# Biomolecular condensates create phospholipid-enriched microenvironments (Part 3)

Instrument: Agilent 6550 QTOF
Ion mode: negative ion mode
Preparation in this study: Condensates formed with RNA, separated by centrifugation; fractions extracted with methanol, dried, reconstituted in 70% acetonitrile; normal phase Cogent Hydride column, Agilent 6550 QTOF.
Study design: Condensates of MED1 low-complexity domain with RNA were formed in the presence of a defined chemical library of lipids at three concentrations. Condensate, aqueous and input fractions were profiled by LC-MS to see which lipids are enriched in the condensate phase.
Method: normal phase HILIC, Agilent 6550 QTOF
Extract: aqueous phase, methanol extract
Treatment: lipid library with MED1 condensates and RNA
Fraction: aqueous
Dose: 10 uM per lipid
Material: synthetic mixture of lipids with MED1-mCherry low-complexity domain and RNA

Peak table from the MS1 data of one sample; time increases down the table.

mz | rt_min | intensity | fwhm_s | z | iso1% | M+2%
100.012 | 26.13 | 8.7e3 | 36 | - | - | -
103.039 | 26.13 | 7.7e3 | 40 | - | - | -
333.036 | 26.13 | 7.3e3 | 22 | - | - | -
103.023 | 26.15 | 2.1e4 | 96 | - | - | -
188.025 | 26.15 | 1.5e4 | 129 | - | - | -
208.995 | 26.15 | 1.2e4 | 75 | - | - | -
973.157 | 26.15 | 9.5e3 | 26 | - | - | -
205.025 | 26.15 | 9.3e3 | 8 | - | - | -
368.215 | 26.15 | 9.0e3 | 51 | - | - | -
227.164 | 26.15 | 7.2e3 | 23 | - | - | -
213.149 | 26.15 | 6.9e3 | 37 | - | - | -
421.105 | 26.15 | 6.8e3 | 18 | - | - | -
643.111 | 26.16 | 2.6e4 | 86 | - | - | -
349.057 | 26.16 | 1.8e4 | 165 | - | - | -
120.035 | 26.16 | 1.6e4 | 200 | - | - | -
207.011 | 26.16 | 1.1e4 | 13 | - | - | -
353.031 | 26.18 | 1.0e4 | 50 | - | - | -
281.041 | 26.18 | 8.4e3 | 17 | - | - | -
269.002 | 26.20 | 7.4e3 | 12 | - | - | -
203.035 | 26.21 | 9.7e3 | 55 | - | - | -
255.124 | 26.21 | 8.2e3 | 45 | - | - | -
350.052 | 26.23 | 1.6e4 | 148 | - | - | -
280.043 | 26.23 | 9.4e3 | 41 | - | - | -
259.079 | 26.23 | 9.0e3 | 55 | - | - | -
161.936 | 26.23 | 8.1e3 | 24 | - | - | -
197.081 | 26.25 | 1.3e4 | 116 | - | - | -
249.035 | 26.25 | 9.5e3 | 25 | - | - | -
34.968 | 26.25 | 8.3e3 | 25 | - | - | -
957.183 | 26.26 | 1.7e4 | 108 | - | - | -
622.132 | 26.26 | 1.2e4 | 77 | - | - | -
155.071 | 26.26 | 1.2e4 | 96 | - | - | -
309.034 | 26.26 | 1.1e4 | 65 | - | - | -
211.098 | 26.26 | 9.1e3 | 49 | - | - | -
387.083 | 26.26 | 8.4e3 | 6 | - | - | -
251.014 | 26.26 | 7.9e3 | 19 | - | - | -
145.038 | 26.28 | 2.3e4 | 23 | - | - | -
328.084 | 26.28 | 1.1e4 | 55 | - | - | -
153.011 | 26.28 | 9.0e3 | 12 | - | - | -
197.022 | 26.28 | 8.7e3 | 12 | - | - | -
464.115 | 26.28 | 7.7e3 | 36 | - | - | -
276.994 | 26.30 | 1.6e4 | 196 | - | - | -
143.035 | 26.30 | 8.5e3 | 7 | - | - | -
431.090 | 26.30 | 7.5e3 | 25 | - | - | -
308.044 | 26.35 | 1.6e4 | 176 | - | - | -
445.106 | 26.36 | 8.8e3 | 43 | - | - | -
157.061 | 26.36 | 8.3e3 | 8 | - | - | -
295.181 | 26.36 | 8.0e3 | 8 | - | - | -
421.105 | 26.36 | 7.4e3 | 7 | - | - | -
249.185 | 26.38 | 1.1e4 | 85 | - | - | -
936.204 | 26.38 | 8.3e3 | 35 | - | - | -
115.004 | 26.38 | 8.3e3 | 50 | - | - | -
87.008 | 26.40 | 9.7e3 | 37 | - | - | -
308.106 | 26.40 | 7.2e3 | 6 | - | - | -
303.054 | 26.41 | 1.6e4 | 173 | - | - | -
179.011 | 26.41 | 9.1e3 | 5 | - | - | -
102.006 | 26.41 | 9.0e3 | 38 | - | - | -
55.018 | 26.43 | 9.5e3 | 63 | - | - | -
153.015 | 26.45 | 8.5e3 | 8 | - | - | -
641.152 | 26.46 | 2.1e4 | 168 | - | - | -
279.159 | 26.46 | 1.1e4 | 81 | - | - | -
113.989 | 26.46 | 9.8e3 | 9 | - | - | -
335.046 | 26.48 | 1.6e4 | 178 | - | - | -
297.006 | 26.51 | 1.5e4 | 162 | - | - | -
165.020 | 26.51 | 1.1e4 | 42 | - | - | -
153.002 | 26.51 | 8.6e3 | 13 | - | - | -
117.056 | 26.53 | 1.5e4 | 4 | - | - | -
628.139 | 26.53 | 9.3e3 | 31 | - | - | -
368.215 | 26.53 | 8.5e3 | 13 | - | - | -
633.186 | 26.55 | 1.4e4 | 105 | - | - | -
161.020 | 26.55 | 9.1e3 | 49 | - | - | -
235.133 | 26.55 | 8.6e3 | 14 | - | - | -
235.161 | 26.56 | 1.3e4 | 111 | - | - | -
287.037 | 26.56 | 8.6e3 | 11 | - | - | -
231.049 | 26.58 | 1.3e4 | 115 | - | - | -
933.242 | 26.59 | 1.3e4 | 108 | - | - | -
655.420 | 26.59 | 9.0e3 | 6 | - | - | -
249.034 | 26.59 | 8.8e3 | 26 | - | - | -
154.063 | 26.61 | 9.7e3 | 69 | - | - | -
132.036 | 26.64 | 1.2e4 | 105 | - | - | -
234.082 | 26.64 | 1.0e4 | 17 | - | - | -
347.003 | 26.66 | 1.1e4 | 84 | - | - | -
231.139 | 26.68 | 9.2e3 | 7 | - | - | -
87.009 | 26.69 | 9.5e3 | 7 | - | - | -
153.012 | 26.69 | 8.7e3 | 8 | - | - | -
345.999 | 26.73 | 1.5e4 | 155 | - | - | -
276.168 | 26.73 | 1.0e4 | 85 | - | - | -
259.003 | 26.73 | 8.2e3 | 11 | - | - | -
463.117 | 26.76 | 9.5e3 | 58 | - | - | -
226.992 | 26.78 | 1.6e4 | 24 | - | - | -
308.194 | 26.78 | 1.1e4 | 100 | - | - | -
206.015 | 26.79 | 9.6e3 | 56 | - | - | -
207.010 | 26.86 | 1.2e4 | 84 | - | - | -
192.032 | 26.88 | 2.8e4 | 66 | - | - | -
351.047 | 26.89 | 1.0e4 | 9 | - | - | -
328.084 | 26.89 | 9.9e3 | 11 | - | - | -
341.009 | 26.91 | 1.4e4 | 137 | - | - | -
187.062 | 26.91 | 1.1e4 | 79 | - | - | -
212.981 | 26.96 | 1.2e4 | 85 | - | - | -
151.076 | 26.96 | 1.2e4 | 92 | - | - | -
142.994 | 26.98 | 1.2e4 | 73 | - | - | -
